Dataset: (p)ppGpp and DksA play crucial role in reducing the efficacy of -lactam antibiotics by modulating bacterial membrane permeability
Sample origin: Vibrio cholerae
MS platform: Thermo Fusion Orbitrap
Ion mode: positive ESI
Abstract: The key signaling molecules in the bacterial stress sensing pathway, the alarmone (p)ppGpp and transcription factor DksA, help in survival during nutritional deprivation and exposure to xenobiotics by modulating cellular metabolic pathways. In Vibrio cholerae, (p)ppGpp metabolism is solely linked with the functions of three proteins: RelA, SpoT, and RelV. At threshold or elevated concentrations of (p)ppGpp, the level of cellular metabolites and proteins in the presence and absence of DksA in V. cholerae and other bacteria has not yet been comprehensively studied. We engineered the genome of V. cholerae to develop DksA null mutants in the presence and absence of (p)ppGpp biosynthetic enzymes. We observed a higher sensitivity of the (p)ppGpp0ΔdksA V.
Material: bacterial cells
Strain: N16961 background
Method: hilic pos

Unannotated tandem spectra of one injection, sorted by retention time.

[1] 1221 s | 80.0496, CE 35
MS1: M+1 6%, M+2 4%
strong (>30%): 80.0499
medium (5-30%): 53.0389

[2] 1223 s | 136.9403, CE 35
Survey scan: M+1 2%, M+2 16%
strong (>30%): 81.0702 79.0544 99.9971 80.9077 120.0801

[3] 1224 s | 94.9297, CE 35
strong (>30%): 53.9976 94.9298 64.9901 82.9660

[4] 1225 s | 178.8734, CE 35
strong (>30%): 178.8738 91.0546 88.0218 119.0495 95.0637 58.0655 139.9700 71.0833 158.0027 54.9416

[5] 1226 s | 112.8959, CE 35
strong (>30%): 112.8961
medium (5-30%): 84.0810 75.0764 86.9685

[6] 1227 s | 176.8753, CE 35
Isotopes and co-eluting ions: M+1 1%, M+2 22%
strong (>30%): 176.8757
medium (5-30%): 173.5480 163.4591 121.3733 79.4533 87.7078 137.5376 125.8404 58.4853 79.6806 74.3372 53.8456 60.3876 59.8226 73.3480 53.7059 133.2883 118.3184

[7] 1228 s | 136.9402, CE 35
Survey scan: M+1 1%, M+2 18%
strong (>30%): 81.0702 59.0717 72.0385

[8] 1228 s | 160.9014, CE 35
strong (>30%): 160.9014 149.1537 111.0832 65.8989 110.0160 59.9798 65.9130 53.0599 69.8800

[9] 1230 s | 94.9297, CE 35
strong (>30%): 53.9977 94.9298 66.0571

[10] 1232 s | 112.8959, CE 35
strong (>30%): 112.8962
medium (5-30%): 56.4093 61.6770 53.2619 79.5335 82.5929 75.1468 100.0071 99.1501 74.1296 65.6515

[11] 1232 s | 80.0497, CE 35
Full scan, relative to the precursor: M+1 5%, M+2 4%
strong (>30%): 80.0499
medium (5-30%): 53.0389

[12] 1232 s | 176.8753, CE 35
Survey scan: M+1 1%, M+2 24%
strong (>30%): 176.8758
medium (5-30%): 173.5352 171.6888 62.2972 65.6569 102.4554 64.1958 97.2554 81.7061 63.2483 83.2749 139.3021 83.2946 89.2697 85.1780

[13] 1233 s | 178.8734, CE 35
strong (>30%): 91.0545 178.8739 88.0218 119.0494 111.9761 74.0469 58.0653 140.9699

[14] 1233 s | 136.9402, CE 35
strong (>30%): 81.0703 133.0045 119.1364 79.0542 67.0546 50.0707 95.0857 52.9584

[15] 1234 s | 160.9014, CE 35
strong (>30%): 160.9021 115.0740 128.6282 54.7093 103.1823

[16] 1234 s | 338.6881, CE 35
strong (>30%): 112.8961 114.8934 176.8756
medium (5-30%): 116.8912 194.1275 91.9438 154.9778

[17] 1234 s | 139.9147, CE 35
strong (>30%): 69.0338 77.0389 60.9078

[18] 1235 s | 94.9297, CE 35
strong (>30%): 53.9977 94.9299 54.0341 53.0386

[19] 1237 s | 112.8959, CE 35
strong (>30%): 112.8962
medium (5-30%): 53.1202 56.8437

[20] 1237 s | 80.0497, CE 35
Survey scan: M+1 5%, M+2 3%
strong (>30%): 80.0499
medium (5-30%): 53.0389

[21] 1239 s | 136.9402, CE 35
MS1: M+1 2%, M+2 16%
strong (>30%): 81.0701 71.0163 50.9277 85.9023

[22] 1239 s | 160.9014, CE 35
strong (>30%): 160.9016 60.0088 67.0445 96.1186

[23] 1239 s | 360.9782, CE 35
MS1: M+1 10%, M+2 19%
strong (>30%): 116.0534 112.8961 88.0219 360.9787 94.9298
medium (5-30%): 59.9905 231.9709 203.0598 78.9743 118.0490 154.8485 268.1898 191.9242 125.9451 252.7835 109.1245 208.9258 338.8654

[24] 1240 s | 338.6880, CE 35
strong (>30%): 112.8961 114.8934 176.8759
medium (5-30%): 290.3622 116.8913 190.8467 207.8253 108.9591

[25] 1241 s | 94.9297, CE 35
strong (>30%): 53.9976 94.9300 54.0341

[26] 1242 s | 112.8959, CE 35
strong (>30%): 112.8963
medium (5-30%): 103.9805 101.0147 102.1016

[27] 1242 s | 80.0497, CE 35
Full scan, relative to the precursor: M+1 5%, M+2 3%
strong (>30%): 80.0499
medium (5-30%): 53.0389

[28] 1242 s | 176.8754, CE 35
strong (>30%): 176.8759
medium (5-30%): 173.5479 77.2178 113.4226 104.3715 58.1566 118.2318 124.9286 50.8381 127.5166 62.6566 96.4354 115.5651

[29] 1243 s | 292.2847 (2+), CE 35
strong (>30%): 59.0495 71.0859 85.1016 57.0702
medium (5-30%): 117.0914 135.1020 275.2581
weak (<5%): 99.1170 141.1641

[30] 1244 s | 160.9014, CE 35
strong (>30%): 160.9019 64.0585 91.9088 63.0385

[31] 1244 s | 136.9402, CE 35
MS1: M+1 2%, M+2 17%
strong (>30%): 81.0702 115.6259 62.2001 63.5084 56.3781 56.5669 55.3950

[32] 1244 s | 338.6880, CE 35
strong (>30%): 112.8962 114.8934
medium (5-30%): 176.8759 116.8911 119.0331 229.8394 57.9324 223.2102 54.9873

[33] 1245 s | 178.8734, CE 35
strong (>30%): 91.0544 88.0218 178.8736
medium (5-30%): 163.1831 173.8822

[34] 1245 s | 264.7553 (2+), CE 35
strong (>30%): 114.8936 112.8961
medium (5-30%): 116.8912 149.9815 149.9740 369.7249 249.1030 55.5606 178.4009 56.4894 69.9941 56.2148 55.6769 96.5164 133.7074 108.8442 149.9665 69.3190 53.0592 64.4595 79.2840

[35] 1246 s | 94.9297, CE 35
strong (>30%): 53.9976 94.9299 65.0385 54.0341 53.9489

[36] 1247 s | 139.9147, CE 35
strong (>30%): 69.0337 87.8511 101.1547 52.3038 79.4016 100.7564 68.7248 54.8347 52.7961

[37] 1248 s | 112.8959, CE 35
strong (>30%): 112.8963
medium (5-30%): 86.9664 70.0653 56.0117

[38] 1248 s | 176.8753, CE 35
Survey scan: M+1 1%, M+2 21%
strong (>30%): 176.8757
medium (5-30%): 173.5335 66.5480 90.1589 123.5041 54.0499 82.4601 58.7462 55.1045

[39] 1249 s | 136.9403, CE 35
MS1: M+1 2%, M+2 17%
strong (>30%): 81.0702 58.8919 52.9770

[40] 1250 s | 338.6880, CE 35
strong (>30%): 112.8962 114.8936
medium (5-30%): 176.8758 305.6863 241.2418 236.0438 83.9344

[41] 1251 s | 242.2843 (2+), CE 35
strong (>30%): 242.2851 94.9301
medium (5-30%): 142.1593 112.8959 149.9755 150.0064 186.2224 181.4284 149.9908 52.2659 112.4773 312.7659 141.1577 134.9794 183.2822 221.3323 78.8166 79.7479 327.8293 58.9682 91.0005 255.7357 50.0467 83.3596

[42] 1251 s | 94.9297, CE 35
strong (>30%): 53.9976 94.9298 62.8904

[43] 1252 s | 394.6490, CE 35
strong (>30%): 112.8962
medium (5-30%): 114.8936 377.2629 252.7237 50.0800 170.8345 342.6664 72.9230 67.9060

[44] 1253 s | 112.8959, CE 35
strong (>30%): 112.8962
medium (5-30%): 101.9220 81.0393 83.0366 56.8934

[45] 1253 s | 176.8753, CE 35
strong (>30%): 176.8758
medium (5-30%): 163.4978 122.5765 80.8175 155.1580 55.7795 144.6946 109.8031 103.2283 69.7045 58.3263

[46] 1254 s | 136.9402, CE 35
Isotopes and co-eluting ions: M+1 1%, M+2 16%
strong (>30%): 81.0701 65.2934 115.6293 103.6786 69.5826 62.4535 95.5787 103.7674 64.1553 75.7787 133.4705 71.5150

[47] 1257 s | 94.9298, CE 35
strong (>30%): 53.9977 94.9299 78.8870

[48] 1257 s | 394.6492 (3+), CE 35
strong (>30%): 112.8962 114.8934
medium (5-30%): 377.2641 676.2329 155.3900 565.8974 65.7936 1172.2224 160.9798 122.4173 517.4506 204.7320 731.7739 70.1210 487.3212 272.6917 243.1389 51.2393 184.3268 90.0314 124.1021 106.3101 52.6222
weak (<5%): 67.7333

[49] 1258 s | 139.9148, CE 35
strong (>30%): 69.0337 70.0653 75.9831 95.0379 64.0809

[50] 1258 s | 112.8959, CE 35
strong (>30%): 112.8962
medium (5-30%): 70.0812 109.9079 67.0752

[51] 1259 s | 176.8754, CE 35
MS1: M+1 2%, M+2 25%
strong (>30%): 176.8759
medium (5-30%): 175.0741 66.9512 134.8324 109.9935 93.0709
